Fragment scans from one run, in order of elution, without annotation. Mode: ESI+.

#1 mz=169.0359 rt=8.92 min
BEGIN PEAKS
> 140.985 <100>
END PEAKS

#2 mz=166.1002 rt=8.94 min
BEGIN PEAKS
> 124.086 <100>
> 125.070 <19>
> 125.086 <16>
> 122.076 <9>
> 111.056 <8>
END PEAKS

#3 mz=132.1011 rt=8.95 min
BEGIN PEAKS
> 132.100 <100>
> 121.969 <31>
> 86.094 <15>
> 118.965 <14>
> 87.094 <13>
END PEAKS

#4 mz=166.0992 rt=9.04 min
BEGIN PEAKS
> 166.097 <100>
> 124.086 <30>
> 148.090 <8>
> 84.050 <3>
> 93.866 <1>
END PEAKS

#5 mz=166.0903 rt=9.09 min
BEGIN PEAKS
> 124.088 <100>
> 125.089 <23>
> 148.090 <17>
> 123.093 <9>
> 159.133 <3>
> 124.046 <2>
END PEAKS

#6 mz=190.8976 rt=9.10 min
BEGIN PEAKS
> 190.896 <100>
> 130.022 <80>
> 148.011 <62>
> 104.006 <58>
> 110.058 <52>
> 87.977 <37>
> 137.071 <11>
END PEAKS

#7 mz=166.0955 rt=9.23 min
BEGIN PEAKS
> 166.097 <100>
> 124.089 <17>
> 121.102 <2>
> 126.074 <2>
> 125.073 <1>
END PEAKS

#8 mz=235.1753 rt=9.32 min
BEGIN PEAKS
> 86.097 <100>
> 207.120 <16>
> 107.970 <15>
> 136.036 <15>
> 190.024 <11>
END PEAKS

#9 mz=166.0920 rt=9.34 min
BEGIN PEAKS
> 124.086 <100>
> 148.082 <7>
> 107.973 <7>
> 149.078 <7>
END PEAKS

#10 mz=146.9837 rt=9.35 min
BEGIN PEAKS
> 123.964 <100>
> 104.043 <39>
> 105.951 <20>
> 87.019 <16>
> 104.070 <15>
> 123.996 <12>
> 103.048 <11>
> 124.972 <11>
> 105.045 <7>
> 135.109 <5>
END PEAKS

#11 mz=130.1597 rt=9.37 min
BEGIN PEAKS
> 130.157 <100>
> 130.057 <14>
> 130.086 <12>
> 129.137 <5>
> 130.113 <4>
END PEAKS

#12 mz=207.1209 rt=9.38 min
BEGIN PEAKS
> 165.112 <100>
> 166.093 <73>
> 147.044 <19>
> 164.090 <19>
> 190.123 <17>
> 148.085 <13>
END PEAKS

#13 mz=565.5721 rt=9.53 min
BEGIN PEAKS
> 565.565 <100>
> 310.307 <98>
> 282.278 <80>
> 281.294 <41>
> 309.324 <36>
> 283.282 <34>
> 311.312 <31>
> 299.312 <14>
> 300.308 <12>
> 327.330 <9>
> 123.040 <7>
> 219.137 <7>
> 299.288 <6>
> 300.376 <6>
> 374.111 <6>
> 261.215 <6>
> 463.411 <6>
> 378.016 <5>
END PEAKS

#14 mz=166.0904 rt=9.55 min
BEGIN PEAKS
> 124.086 <100>
> 84.044 <11>
END PEAKS

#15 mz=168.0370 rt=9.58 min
BEGIN PEAKS
> 151.009 <100>
> 168.035 <62>
> 152.010 <39>
> 125.090 <35>
> 150.075 <28>
> 82.024 <26>
> 126.088 <22>
> 150.011 <13>
> 109.077 <8>
> 152.986 <7>
END PEAKS

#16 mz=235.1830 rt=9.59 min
BEGIN PEAKS
> 235.182 <100>
> 86.098 <13>
> 174.016 <4>
> 169.029 <3>
> 87.095 <3>
> 190.020 <3>
> 194.065 <3>
> 198.999 <1>
> 168.038 <1>
END PEAKS

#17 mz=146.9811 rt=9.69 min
BEGIN PEAKS
> 146.979 <100>
> 123.964 <67>
> 104.042 <14>
> 107.062 <13>
> 133.968 <11>
> 105.951 <11>
> 124.876 <6>
END PEAKS

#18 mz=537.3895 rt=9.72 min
BEGIN PEAKS
> 537.393 <100>
> 282.279 <7>
> 255.117 <5>
> 283.116 <5>
> 85.100 <4>
> 489.804 <4>
> 281.289 <4>
> 507.814 <4>
> 490.814 <4>
> 233.030 <4>
> 507.361 <4>
> 381.802 <3>
> 195.095 <3>
> 415.266 <3>
> 535.186 <3>
> 535.279 <3>
> 309.119 <3>
> 283.990 <3>
END PEAKS

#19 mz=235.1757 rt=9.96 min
BEGIN PEAKS
> 235.179 <100>
> 86.095 <15>
> 169.028 <4>
> 168.043 <4>
> 80.949 <3>
> 135.040 <3>
> 164.083 <3>
> 147.013 <2>
> 147.958 <1>
> 148.001 <1>
END PEAKS

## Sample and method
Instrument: maXis
Study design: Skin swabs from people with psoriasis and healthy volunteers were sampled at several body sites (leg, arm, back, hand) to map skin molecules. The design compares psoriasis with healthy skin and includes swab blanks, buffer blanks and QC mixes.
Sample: run type: blank
Dataset: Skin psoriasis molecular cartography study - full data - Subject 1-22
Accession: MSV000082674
